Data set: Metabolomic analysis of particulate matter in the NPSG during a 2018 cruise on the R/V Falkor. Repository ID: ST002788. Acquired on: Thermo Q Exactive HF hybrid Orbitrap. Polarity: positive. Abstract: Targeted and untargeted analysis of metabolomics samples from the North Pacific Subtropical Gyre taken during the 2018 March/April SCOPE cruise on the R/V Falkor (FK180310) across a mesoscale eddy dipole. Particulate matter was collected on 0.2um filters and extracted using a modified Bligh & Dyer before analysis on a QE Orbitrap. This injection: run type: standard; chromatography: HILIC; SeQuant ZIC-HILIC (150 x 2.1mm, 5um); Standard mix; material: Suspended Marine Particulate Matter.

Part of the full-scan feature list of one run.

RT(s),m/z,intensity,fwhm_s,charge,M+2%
791,350.217,3.4e4,4,-,-
793,312.016,4.7e4,46,-,-
794,143.081,4.3e4,39,-,-
794,126.078,4.2e4,6,-,-
794,112.087,4.0e4,22,-,-
795,269.138,4.3e4,52,-,-
795,481.941,3.5e4,11,-,-
796,97.001,3.4e4,30,-,-
797,422.036,1.6e5,12,-,-
797,60.058,4.1e4,5,-,-
798,177.055,3.6e4,37,-,-
798,163.098,3.6e4,10,-,-
798,174.112,3.4e4,12,-,-
799,227.304,4.1e4,31,-,-
799,330.965,4.1e4,19,-,-
799,168.102,3.6e4,46,-,-
799,192.954,3.5e4,28,-,-
799,104.908,3.4e4,10,-,-
800,83.039,5.3e4,126,-,-
800,167.154,4.3e4,145,-,-
800,139.087,4.1e4,32,-,-
800,198.996,4.0e4,5,-,-
800,283.154,3.9e4,19,-,-
800,153.077,3.7e4,33,-,-
800,202.180,3.3e4,23,-,-
801,267.976,4.3e4,25,-,-
801,232.154,4.1e4,27,-,-
801,126.103,4.1e4,13,-,-
801,627.911,4.1e4,17,-,-
801,177.127,3.9e4,36,-,-
801,89.060,3.8e4,6,-,-
801,284.295,3.7e4,8,-,-
802,151.098,3.9e4,5,-,-
802,218.139,3.8e4,79,-,-
802,648.885,3.7e4,7,-,-
802,96.958,3.6e4,62,-,-
802,199.992,3.5e4,11,-,-
803,127.098,4.7e4,68,-,-
803,285.974,4.6e4,44,-,-
803,111.067,3.9e4,33,-,-
805,626.910,3.9e4,21,-,-
805,496.918,5.2e4,37,-,-
805,244.155,4.5e4,18,-,-
807,108.056,3.8e4,14,-,-
807,133.101,3.6e4,13,-,-
810,166.082,4.1e4,9,-,-
810,127.017,3.7e4,5,-,-
810,272.010,3.5e4,9,-,-
811,269.968,5.6e4,12,-,-
811,253.954,3.6e4,10,-,-
812,332.964,8.2e4,12,-,-
812,376.954,7.1e4,13,-,-
812,296.978,4.0e4,5,-,-
812,376.233,4.0e4,21,-,-
812,177.127,3.5e4,5,-,-
812,191.957,3.5e4,11,-,-
813,378.952,5.6e4,8,-,-
813,178.023,3.7e4,19,-,-
814,251.958,7.1e4,9,-,-
814,334.961,5.4e4,9,-,-
814,253.144,4.2e4,123,-,-
814,108.081,3.9e4,7,-,-
814,140.082,6.1e4,41,-,-
814,212.128,3.9e4,11,-,-
814,250.129,3.9e4,36,-,-
814,313.143,3.8e4,18,-,-
814,135.117,3.5e4,26,-,-
815,241.004,4.1e4,22,-,-
815,202.180,3.7e4,11,-,-
815,413.987,3.7e4,10,-,-
817,126.103,4.5e4,45,-,-
817,276.181,4.4e4,52,-,-
817,285.170,3.9e4,25,-,-
818,150.091,4.1e4,85,-,-
818,199.993,3.5e4,6,-,-
819,427.061,7.9e4,16,-,-
819,156.102,4.1e4,33,-,-
819,399.970,3.8e4,13,-,-
819,123.112,3.5e4,23,-,-
820,102.128,3.6e4,17,-,-
821,75.100,4.2e4,9,-,-
821,145.934,3.5e4,19,-,-
822,226.034,6.1e4,110,-,-
822,139.087,4.1e4,14,-,-
822,72.045,3.4e4,13,-,-
823,152.057,4.8e4,23,-,-
823,80.980,3.7e4,22,-,-
823,96.081,3.6e4,25,-,-
824,101.108,3.4e4,5,-,-
824,74.072,3.5e4,21,-,-
824,187.144,3.4e4,16,-,-
825,455.962,4.7e4,52,-,-
825,212.128,3.7e4,18,-,-
825,153.077,3.6e4,6,-,-
825,137.984,3.5e4,54,-,-
825,133.101,3.4e4,10,-,-
826,230.139,4.8e4,137,-,-
826,191.957,3.7e4,9,-,-
826,151.098,3.7e4,18,-,-
826,244.155,3.4e4,14,-,-
827,283.154,3.6e4,9,-,-
827,199.992,3.4e4,22,-,-
828,201.001,4.1e4,20,-,-
828,119.069,3.9e4,9,-,-
828,192.138,3.5e4,13,-,-
828,350.217,3.4e4,11,-,-
829,544.939,4.5e4,71,-,-
829,336.326,4.1e4,39,-,-
829,99.532,3.9e4,12,-,-
829,227.304,3.9e4,5,-,-
829,211.097,3.7e4,22,-,-
829,161.013,3.6e4,9,-,-
829,192.954,3.4e4,14,-,-
830,223.097,4.9e4,55,-,-
830,647.884,4.1e4,6,-,-
831,313.143,4.9e4,42,-,-
831,136.105,3.7e4,26,-,-
831,97.001,3.7e4,22,-,-
831,177.055,3.6e4,17,-,-
832,744.083,9.7e4,20,-,-
832,289.000,4.0e4,73,-,-
833,112.087,5.0e4,8,-,-
833,149.096,3.9e4,48,-,-
833,376.233,3.5e4,24,-,-
835,108.056,3.6e4,5,-,-
836,278.212,3.6e4,24,-,-
838,227.303,3.9e4,6,-,-
838,496.918,3.7e4,23,-,-
839,85.077,6.1e4,74,-,-
839,543.942,5.3e4,100,-,-
839,169.134,4.2e4,14,-,-
839,115.095,3.5e4,6,-,-
840,184.057,6.2e4,33,-,-
840,74.531,5.5e4,35,-,-
840,372.545,5.1e4,19,-,-
840,112.087,3.9e4,12,-,-
840,177.026,3.6e4,19,-,-
841,204.995,5.0e4,33,-,-
841,241.155,4.3e4,29,-,-
841,143.081,3.5e4,13,-,-
841,145.979,3.4e4,12,-,-
842,199.181,3.8e4,16,-,-
842,410.971,3.6e4,15,-,-
843,232.155,4.4e4,35,-,-
843,131.070,4.0e4,86,-,-
843,192.954,3.5e4,4,-,-
843,258.134,3.4e4,22,-,-
844,328.978,7.8e4,33,-,-
844,225.038,6.2e4,69,-,-
844,312.016,4.2e4,30,-,-
844,276.181,3.9e4,6,-,-
844,647.883,3.5e4,7,-,-
845,284.988,1.1e5,162,-,-
845,152.047,4.1e4,53,-,-
845,399.970,4.0e4,14,-,-
845,145.028,3.8e4,14,-,-
847,143.003,4.7e4,24,-,-
847,336.326,3.8e4,49,-,-
847,267.159,3.6e4,12,-,-
847,480.940,3.5e4,7,-,-
848,283.154,3.9e4,43,-,-
848,269.035,3.4e4,33,-,-
849,70.066,7.3e4,22,-,-
849,112.062,6.0e4,11,-,-
849,348.967,4.7e4,33,-,-
849,455.962,4.2e4,27,-,-
849,96.056,4.0e4,15,-,-
849,250.129,3.9e4,63,-,-
850,72.081,1.7e5,8,-,-
850,346.055,6.8e4,12,-,-
850,142.048,6.7e4,168,-,-
850,166.086,5.2e4,133,-,-
850,112.087,4.7e4,9,-,-
850,241.004,4.6e4,80,-,-
850,137.984,4.1e4,38,-,-
850,96.081,3.7e4,10,-,-
850,244.155,3.7e4,51,-,-
850,163.098,3.6e4,52,-,-
850,126.078,3.6e4,6,-,-
851,183.032,7.6e4,8,-,-
851,118.123,7.3e4,125,-,-
851,149.060,5.4e4,61,-,-
851,255.123,5.0e4,34,-,-
851,161.096,4.5e4,100,-,-
851,136.087,4.3e4,216,-,-
851,131.081,4.0e4,17,-,-
851,99.532,3.9e4,8,-,-
851,212.128,3.9e4,29,-,-
851,85.051,3.8e4,12,-,-
851,224.979,3.7e4,21,-,-
851,229.016,3.7e4,34,-,-
851,271.154,3.6e4,34,-,-
851,649.882,3.5e4,11,-,-
851,152.107,3.4e4,8,-,-
852,772.109,6.7e4,11,-,-
852,242.977,4.9e4,31,-,-
852,135.117,4.5e4,60,-,-
852,143.082,4.2e4,12,-,-
852,167.093,3.6e4,14,-,-
852,284.004,7.2e4,24,-,-
